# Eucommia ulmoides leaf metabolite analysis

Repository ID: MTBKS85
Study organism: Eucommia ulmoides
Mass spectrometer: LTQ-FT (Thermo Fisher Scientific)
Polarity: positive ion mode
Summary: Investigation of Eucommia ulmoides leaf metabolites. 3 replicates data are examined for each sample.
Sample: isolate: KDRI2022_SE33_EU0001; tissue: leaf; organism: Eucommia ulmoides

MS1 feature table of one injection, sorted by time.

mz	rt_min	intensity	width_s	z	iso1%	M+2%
1018.528	46.05	2.4e4	11	1	54	-
1018.570	46.05	2.4e4	11	1	47	-
773.395	46.05	2.0e4	15	1	59	-
907.468	46.13	2.6e4	26	1	30	-
902.513	46.13	1.9e4	18	1	37	-
1007.557	46.18	7.7e4	12	1	54	-
861.499	46.18	5.1e4	12	1	53	13
856.544	46.18	3.9e4	14	1	46	-
758.470	46.18	3.9e4	22	1	52	17
949.554	46.18	2.4e4	12	1	55	18
1002.535	46.18	1.8e4	10	1	49	-
705.422	46.18	1.4e4	22	1	43	27
1007.490	46.18	1.4e4	12	1	62	-
1002.575	46.18	1.3e4	10	1	55	-
1007.532	46.18	1.3e4	14	1	55	-
235.181	46.22	5.2e4	20	-	-	-
747.430	46.22	4.7e4	16	1	33	-
763.426	46.22	4.0e4	22	1	50	13
742.475	46.22	3.2e4	16	1	40	-
689.427	46.22	1.5e4	16	1	56	-
518.325	46.26	4.4e4	25	1	28	-
845.504	46.26	3.3e4	14	1	58	-
986.607	46.26	3.2e4	11	1	65	-
991.562	46.26	2.4e4	19	1	59	-
933.559	46.26	2.3e4	11	1	52	-
840.549	46.26	2.1e4	11	1	62	-
609.452	46.26	1.5e4	9	-	-	-
771.505	46.26	1.4e4	11	1	50	-
1016.581	46.29	2.0e4	11	1	49	-
1021.537	46.29	1.4e4	11	1	63	-
387.702	46.32	2.1e4	13	2	29	-
870.472	46.32	1.5e4	27	1	41	-
770.430	46.36	7.8e4	11	1	46	8
775.385	46.36	7.6e4	13	1	40	9
770.455	46.36	6.8e4	11	1	46	8
775.409	46.36	6.5e4	15	1	37	6
859.483	46.36	5.5e4	41	-	-	-
870.523	46.36	5.0e4	29	-	-	-
717.421	46.36	4.7e4	11	1	47	9
735.432	46.36	4.6e4	11	1	49	-
637.359	46.36	2.4e4	11	1	23	-
387.703	46.36	2.4e4	11	2	25	-
385.235	46.36	2.3e4	11	-	-	-
385.224	46.36	2.2e4	13	-	-	-
387.712	46.36	2.1e4	10	-	-	-
791.399	46.36	1.4e4	13	1	40	-
854.528	46.40	4.3e4	25	1	51	-
635.395	46.43	4.4e4	22	1	32	7
701.426	46.47	7.9e4	11	1	43	-
754.461	46.47	7.1e4	11	1	47	12
376.038	46.47	6.3e4	28	1	18	76
539.374	46.47	4.4e4	11	1	35	-
379.705	46.47	2.4e4	11	2	68	-
380.032	46.47	1.9e4	34	-	-	-
379.716	46.47	1.9e4	13	2	24	-
380.217	46.47	1.8e4	11	-	-	-
377.227	46.47	1.6e4	6	2	53	-
719.402	46.47	1.6e4	11	1	37	-
379.712	46.47	1.3e4	13	2	25	-
235.181	46.54	4.8e4	8	-	-	-
308.001	46.60	3.7e4	24	-	-	-
773.395	46.60	3.6e4	15	1	70	-
875.461	46.60	1.6e4	24	1	45	-
875.479	46.64	7.1e4	27	1	56	-
768.454	46.64	6.5e4	10	1	48	-
235.181	46.64	5.7e4	21	-	-	-
773.369	46.64	4.1e4	10	1	49	12
309.998	46.64	3.0e4	34	-	-	-
871.526	46.64	2.5e4	27	-	-	-
875.427	46.64	1.8e4	17	1	43	-
965.549	46.64	1.7e4	10	1	54	-
859.434	46.64	1.4e4	41	-	-	-
1000.586	46.68	6.7e4	10	1	54	17
1005.541	46.68	6.6e4	10	1	59	18
860.487	46.68	3.1e4	38	-	-	-
376.038	46.71	5.1e4	11	1	22	95
921.484	46.71	3.0e4	22	1	49	16
916.528	46.71	3.0e4	24	-	-	-
877.476	46.78	4.8e4	15	1	38	-
989.546	46.78	3.3e4	11	1	50	13
984.591	46.78	3.0e4	11	1	58	20
949.554	46.78	1.4e4	11	-	-	-
872.488	46.82	6.1e4	15	1	49	14
745.414	46.82	5.9e4	15	1	52	13
872.521	46.82	5.2e4	15	1	48	18
877.443	46.82	4.7e4	13	1	44	8
843.488	46.82	3.1e4	13	1	45	-
740.459	46.82	2.4e4	15	1	43	-
436.256	46.82	1.4e4	11	2	52	-
438.733	46.82	1.4e4	15	2	32	-
380.032	46.86	1.5e4	24	-	-	-
235.180	46.89	4.2e4	20	-	-	-
803.495	46.89	1.9e4	22	1	42	-
917.532	46.89	1.6e4	22	-	-	-
856.494	46.93	7.7e4	24	1	43	7
861.450	46.93	6.2e4	24	1	55	13
428.258	46.93	2.3e4	9	2	31	-
705.422	46.93	2.2e4	44	1	42	-
430.736	46.93	1.9e4	24	2	55	-
430.750	46.93	1.4e4	24	2	60	-
428.271	46.93	1.3e4	22	2	27	-
428.267	46.93	1.3e4	13	2	27	-
861.481	46.97	7.4e4	15	1	56	13
856.525	46.97	7.3e4	15	1	41	-
821.506	46.97	1.3e4	19	1	69	-
717.422	47.01	7.6e4	10	1	31	-
757.401	47.01	5.8e4	15	-	-	-
752.421	47.01	3.1e4	10	1	47	-
752.445	47.01	2.4e4	9	-	-	-
378.697	47.01	1.9e4	8	-	-	-
717.409	47.01	1.4e4	9	1	41	-
308.001	47.04	3.4e4	17	-	-	-
555.368	47.04	2.4e4	13	1	35	-
773.388	47.04	1.8e4	13	1	60	-
870.523	47.08	4.0e4	13	1	44	-
876.482	47.08	3.6e4	24	-	-	-
861.525	47.08	1.5e4	24	1	36	-
235.181	47.18	5.1e4	89	1	14	-
874.518	47.18	1.7e4	22	1	41	17
380.032	47.18	1.7e4	42	1	20	-
840.501	47.18	1.6e4	20	1	62	16
840.532	47.18	1.6e4	20	1	60	25
376.038	47.22	5.6e4	58	1	21	-
845.455	47.22	2.9e4	20	1	55	18
845.487	47.22	2.2e4	20	1	74	22
733.415	47.22	1.4e4	22	1	36	-
787.500	47.25	1.7e4	20	-	-	-
763.425	47.28	7.8e4	16	1	48	11
758.469	47.28	5.7e4	14	1	58	15
987.531	47.31	1.7e4	10	1	42	-
235.181	47.34	3.5e4	8	-	-	-
859.434	47.41	4.0e4	38	1	54	-
745.415	47.41	2.6e4	18	-	-	-
859.466	47.48	3.7e4	41	-	-	-
857.468	47.51	3.0e4	12	1	50	-
235.181	47.58	3.5e4	12	-	-	-
843.471	47.68	4.8e4	14	-	-	-
860.469	47.68	2.3e4	34	-	-	-
854.510	47.71	3.3e4	12	1	51	12
854.478	47.71	3.1e4	12	1	51	14
845.494	47.71	2.3e4	27	-	-	-
758.455	47.71	1.7e4	22	1	61	-
742.438	47.74	4.7e4	24	-	-	-
707.438	47.74	4.0e4	12	1	43	11
545.384	47.74	3.5e4	24	1	36	-
758.431	47.74	2.5e4	22	1	48	-
527.298	47.74	2.4e4	12	1	24	-
763.386	47.74	2.3e4	22	1	54	14
561.379	47.74	2.1e4	22	1	28	-
689.427	47.74	1.4e4	20	1	37	-
844.492	47.82	8.0e4	27	-	-	-
843.441	47.90	6.2e4	27	1	40	10
747.393	47.90	5.7e4	24	1	26	8
843.471	47.90	5.0e4	13	1	40	10
747.416	47.90	4.6e4	22	1	22	-
742.461	47.90	3.9e4	22	1	44	-
763.410	47.90	2.6e4	22	1	56	-
743.441	47.90	2.0e4	24	-	-	-
838.485	47.90	1.9e4	29	1	38	13
421.731	47.90	1.8e4	25	2	26	-
838.516	47.90	1.7e4	27	1	34	16
373.705	47.90	1.6e4	22	-	-	-
838.533	47.93	6.0e4	29	1	43	14
986.607	48.00	1.6e4	14	-	-	-
857.468	48.04	6.6e4	10	1	45	-
860.488	48.04	5.2e4	12	-	-	-
380.032	48.04	1.6e4	26	-	-	-
807.527	48.04	1.5e4	29	1	34	-
857.418	48.04	1.5e4	14	1	44	-
852.513	48.04	1.4e4	12	1	56	-
893.489	48.07	5.6e4	18	1	50	15
888.534	48.07	5.3e4	18	1	55	16
376.038	48.07	5.1e4	40	-	-	-
308.001	48.07	3.7e4	28	1	10	-
795.452	48.07	2.2e4	8	-	-	-
1126.689	48.07	1.5e4	238	-	-	-
888.480	48.07	1.4e4	18	1	43	-
842.517	48.10	3.3e4	31	1	44	-
847.502	48.13	4.5e4	18	1	55	14
842.547	48.13	3.6e4	35	1	37	8
847.471	48.20	3.7e4	29	1	54	15
861.482	48.20	2.3e4	15	1	49	31
877.473	48.20	1.4e4	11	-	-	-
789.516	48.20	1.4e4	29	-	-	-
308.001	48.24	3.2e4	64	-	-	-
856.494	48.24	3.2e4	13	1	47	-
861.449	48.24	3.1e4	11	1	46	-
856.526	48.24	2.5e4	13	1	40	-
627.463	48.24	2.1e4	31	1	30	-
691.443	48.24	1.4e4	27	1	35	-
843.489	48.27	7.6e4	13	1	44	-
843.441	48.27	2.4e4	13	1	39	-
838.533	48.27	2.2e4	13	1	48	-
843.471	48.27	1.8e4	11	1	43	-
898.540	48.35	2.5e4	12	1	50	-
883.508	48.35	2.1e4	19	1	45	-
903.495	48.35	1.3e4	15	1	50	-
882.545	48.38	4.7e4	13	1	48	14
857.468	48.38	3.3e4	10	1	40	-
887.500	48.38	2.8e4	13	1	49	16
